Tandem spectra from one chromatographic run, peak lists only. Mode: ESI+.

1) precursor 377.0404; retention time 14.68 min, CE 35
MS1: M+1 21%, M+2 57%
308.050  35.0
309.002  100.0

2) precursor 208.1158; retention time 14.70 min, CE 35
133.070  18.2
134.143  12.8
151.135  29.8
152.196  42.5
162.099  17.0
164.138  12.1
166.080  17.4
167.036  100.0
184.998  21.1
190.136  42.7

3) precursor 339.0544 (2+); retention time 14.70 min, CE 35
145.117  26.9
199.065  4.2
209.996  100.0
264.010  18.5
274.109  27.0
275.174  2.5
320.997  2.6
322.061  2.3

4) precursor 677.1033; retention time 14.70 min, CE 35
339.065  7.5
419.140  66.6
473.046  5.2
530.081  10.3
548.032  100.0
602.012  2.3
659.029  26.4

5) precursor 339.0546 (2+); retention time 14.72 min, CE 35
145.082  26.3
199.042  5.6
209.998  100.0
264.008  19.4
274.052  32.9
275.045  2.9
320.959  2.7
322.077  3.1

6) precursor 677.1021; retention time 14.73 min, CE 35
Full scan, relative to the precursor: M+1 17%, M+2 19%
339.110  9.9
419.043  75.2
473.035  4.8
530.085  10.8
548.011  100.0
602.000  3.3
659.113  31.3

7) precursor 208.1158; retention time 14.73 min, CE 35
128.168  5.0
133.121  12.0
138.141  24.0
146.138  14.2
162.116  7.7
166.983  100.0
184.981  30.7
190.188  23.0
191.153  10.3
196.225  13.9

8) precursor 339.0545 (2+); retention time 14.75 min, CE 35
99.157  2.3
145.151  26.0
199.097  3.6
210.017  100.0
264.081  20.2
274.109  28.5
275.222  2.2
321.074  3.8

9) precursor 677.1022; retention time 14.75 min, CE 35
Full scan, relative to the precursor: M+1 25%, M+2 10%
339.145  6.6
419.006  72.3
473.132  4.7
529.974  9.5
548.010  100.0
601.945  3.4
659.090  29.9

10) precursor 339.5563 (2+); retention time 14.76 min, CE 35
145.125  23.8
146.216  2.2
199.182  3.5
210.040  100.0
211.121  5.5
264.024  19.6
274.120  32.7
275.117  5.0
321.078  2.6
322.107  2.6

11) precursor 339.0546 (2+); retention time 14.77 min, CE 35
99.223  2.0
145.108  27.6
199.226  4.5
210.068  100.0
264.069  18.6
274.118  32.5
275.037  3.2
321.035  2.6
322.130  2.4

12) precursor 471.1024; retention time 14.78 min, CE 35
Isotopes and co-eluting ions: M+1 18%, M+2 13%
179.149  5.5
199.159  3.7
256.128  6.0
267.080  7.2
308.101  26.1
309.141  3.8
325.198  4.8
342.025  100.0
396.149  70.1
453.093  23.8

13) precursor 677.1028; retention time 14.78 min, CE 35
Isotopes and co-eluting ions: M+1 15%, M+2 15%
339.032  8.1
418.997  69.0
473.092  3.6
529.953  11.2
548.030  100.0
602.010  3.2
659.062  30.2

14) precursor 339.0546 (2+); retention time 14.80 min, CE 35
145.168  25.3
199.184  5.7
210.017  100.0
264.042  20.2
274.028  29.3
275.331  3.4
321.079  3.2
322.013  2.3

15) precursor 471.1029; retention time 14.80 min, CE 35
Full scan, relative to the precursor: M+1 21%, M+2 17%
179.142  8.4
199.203  4.2
256.129  4.1
266.952  8.3
272.230  3.9
308.040  24.8
325.095  6.8
342.115  100.0
396.119  70.8
453.080  21.6

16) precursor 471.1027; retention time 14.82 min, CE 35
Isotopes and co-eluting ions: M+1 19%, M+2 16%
179.191  11.5
256.206  4.2
267.102  6.0
274.174  7.4
308.077  23.8
325.053  5.6
342.106  100.0
396.125  62.6
407.145  4.0
453.063  21.9

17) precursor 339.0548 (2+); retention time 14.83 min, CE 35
145.089  26.5
199.187  3.6
210.020  100.0
264.055  20.2
274.062  29.1
320.993  3.3

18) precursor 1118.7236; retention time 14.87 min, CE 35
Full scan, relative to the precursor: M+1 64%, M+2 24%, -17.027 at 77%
517.251  100.0

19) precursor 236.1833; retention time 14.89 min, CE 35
131.126  2.7
146.107  5.9
151.037  10.5
166.170  100.0
193.186  7.1
194.924  8.8
218.043  8.9
219.165  13.4
221.194  4.1

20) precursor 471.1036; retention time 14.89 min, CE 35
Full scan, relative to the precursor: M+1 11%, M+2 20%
147.041  6.6
179.120  7.2
256.090  7.4
267.102  9.0
274.111  6.3
308.081  26.9
309.050  17.5
342.004  100.0
396.111  68.4
453.021  17.7

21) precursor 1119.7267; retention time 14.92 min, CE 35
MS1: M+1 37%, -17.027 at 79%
631.257  100.0
669.676  35.9
722.378  48.4
1060.609  27.6

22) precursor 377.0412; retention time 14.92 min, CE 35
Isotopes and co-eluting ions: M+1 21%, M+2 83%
307.991  30.3
308.995  100.0

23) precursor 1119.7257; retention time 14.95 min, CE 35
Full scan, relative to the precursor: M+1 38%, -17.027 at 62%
1075.707  100.0

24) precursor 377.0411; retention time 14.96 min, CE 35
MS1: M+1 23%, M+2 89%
308.054  31.6
309.003  100.0

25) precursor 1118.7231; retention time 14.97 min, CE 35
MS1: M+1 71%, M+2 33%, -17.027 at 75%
664.494  100.0

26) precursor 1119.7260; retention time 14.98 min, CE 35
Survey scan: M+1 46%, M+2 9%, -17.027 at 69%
669.218  15.6
939.518  94.3
1075.117  100.0

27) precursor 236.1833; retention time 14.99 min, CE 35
82.041  3.5
106.144  18.4
151.186  11.5
159.160  9.7
164.165  6.0
166.206  100.0
172.205  3.4
175.144  5.5
201.114  11.3
219.149  21.9

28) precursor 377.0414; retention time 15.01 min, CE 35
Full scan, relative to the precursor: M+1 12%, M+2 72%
308.007  29.8
308.979  100.0

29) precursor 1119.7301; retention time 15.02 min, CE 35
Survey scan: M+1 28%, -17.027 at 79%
935.397  100.0
1009.546  92.8
1091.717  26.8

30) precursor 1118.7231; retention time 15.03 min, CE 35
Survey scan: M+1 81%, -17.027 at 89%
1008.131  100.0

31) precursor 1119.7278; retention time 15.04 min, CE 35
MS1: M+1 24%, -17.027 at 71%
1091.221  100.0

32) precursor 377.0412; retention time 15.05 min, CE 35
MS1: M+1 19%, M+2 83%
307.992  34.1
308.982  100.0

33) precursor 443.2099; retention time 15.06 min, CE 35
221.151  94.0
222.103  100.0
383.359  3.6
384.099  5.1

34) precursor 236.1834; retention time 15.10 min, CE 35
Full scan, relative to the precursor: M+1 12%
86.114  100.0
87.131  54.3

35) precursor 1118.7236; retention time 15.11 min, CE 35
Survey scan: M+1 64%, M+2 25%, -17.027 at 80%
395.152  100.0

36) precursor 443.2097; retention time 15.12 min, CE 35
221.090  86.1
222.061  100.0
383.959  7.3

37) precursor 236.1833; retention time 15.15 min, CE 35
131.123  6.8
145.870  10.1
152.064  8.4
164.026  6.0
166.087  100.0
179.205  12.6
192.005  5.1
194.811  3.8
202.187  7.9
218.250  6.5

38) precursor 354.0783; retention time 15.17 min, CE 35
130.122  3.7
177.119  8.6
207.942  11.4
224.998  100.0
279.039  11.7
336.053  2.6

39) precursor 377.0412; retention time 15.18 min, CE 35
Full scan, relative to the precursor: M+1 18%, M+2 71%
308.137  34.5
309.030  100.0

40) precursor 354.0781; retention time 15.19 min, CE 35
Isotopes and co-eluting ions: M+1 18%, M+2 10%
130.113  3.5
177.107  7.9
207.991  13.6
225.074  100.0
279.119  12.9
336.068  2.2

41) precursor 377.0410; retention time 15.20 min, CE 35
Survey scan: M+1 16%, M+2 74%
308.017  29.3
308.994  100.0

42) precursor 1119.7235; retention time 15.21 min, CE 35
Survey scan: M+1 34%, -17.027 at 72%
625.130  100.0
895.525  21.4
1091.993  77.1

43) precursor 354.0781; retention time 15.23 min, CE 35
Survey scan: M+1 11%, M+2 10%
177.023  7.9
207.916  12.5
225.019  100.0
279.107  12.3
336.070  2.1

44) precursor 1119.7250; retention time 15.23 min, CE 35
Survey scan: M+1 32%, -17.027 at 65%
457.256  25.2
962.807  100.0

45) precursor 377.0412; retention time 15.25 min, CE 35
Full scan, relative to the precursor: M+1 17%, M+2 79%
308.061  31.7
309.030  100.0

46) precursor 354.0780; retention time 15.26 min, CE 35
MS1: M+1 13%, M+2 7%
130.141  3.0
177.107  9.3
207.965  10.8
225.012  100.0
279.065  9.3
336.069  2.3

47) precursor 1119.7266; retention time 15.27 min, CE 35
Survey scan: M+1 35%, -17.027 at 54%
753.459  55.8
801.003  19.8
927.846  89.7
955.366  32.0
959.771  40.3
1009.181  100.0
1101.738  76.3

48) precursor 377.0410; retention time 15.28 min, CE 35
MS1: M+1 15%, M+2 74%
307.952  32.7
308.975  100.0

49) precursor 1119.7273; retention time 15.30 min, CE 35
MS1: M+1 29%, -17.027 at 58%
428.828  30.9
626.579  73.2
812.317  100.0
1031.608  61.6

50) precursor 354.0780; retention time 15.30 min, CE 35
130.100  4.5
177.027  6.9
207.872  13.0
225.045  100.0
279.028  11.6
336.006  2.3

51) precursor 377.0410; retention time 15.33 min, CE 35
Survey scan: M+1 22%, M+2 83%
308.143  40.2
309.020  100.0

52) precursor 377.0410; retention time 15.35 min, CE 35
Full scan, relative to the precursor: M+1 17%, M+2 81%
307.995  31.5
308.985  100.0

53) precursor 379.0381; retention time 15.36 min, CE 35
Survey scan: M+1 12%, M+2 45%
309.986  32.8
310.981  100.0

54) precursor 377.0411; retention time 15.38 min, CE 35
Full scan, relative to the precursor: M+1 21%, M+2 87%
308.031  36.3
309.039  100.0

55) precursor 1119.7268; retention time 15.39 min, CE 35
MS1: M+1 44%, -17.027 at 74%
910.455  90.5
1087.344  100.0

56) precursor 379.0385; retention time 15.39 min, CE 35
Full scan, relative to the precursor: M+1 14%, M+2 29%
310.021  36.6
310.994  100.0

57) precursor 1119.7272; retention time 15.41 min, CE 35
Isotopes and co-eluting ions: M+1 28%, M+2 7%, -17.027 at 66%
810.812  100.0
885.453  72.9
1027.724  82.4

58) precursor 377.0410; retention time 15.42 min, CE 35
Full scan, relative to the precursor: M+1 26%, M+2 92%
307.986  32.2
308.976  100.0

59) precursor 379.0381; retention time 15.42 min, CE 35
309.979  34.1
310.982  100.0

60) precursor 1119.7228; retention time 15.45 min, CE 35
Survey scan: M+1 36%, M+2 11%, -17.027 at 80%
411.513  100.0
838.650  24.4

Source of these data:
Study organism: Brassica oleracea var. capitata
Mass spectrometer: LTQ-FT (Thermo Fisher Scientific)
Run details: tissue: leaf; cultivar: Kanpachi; organism: Brassica oleracea var. capitata
Data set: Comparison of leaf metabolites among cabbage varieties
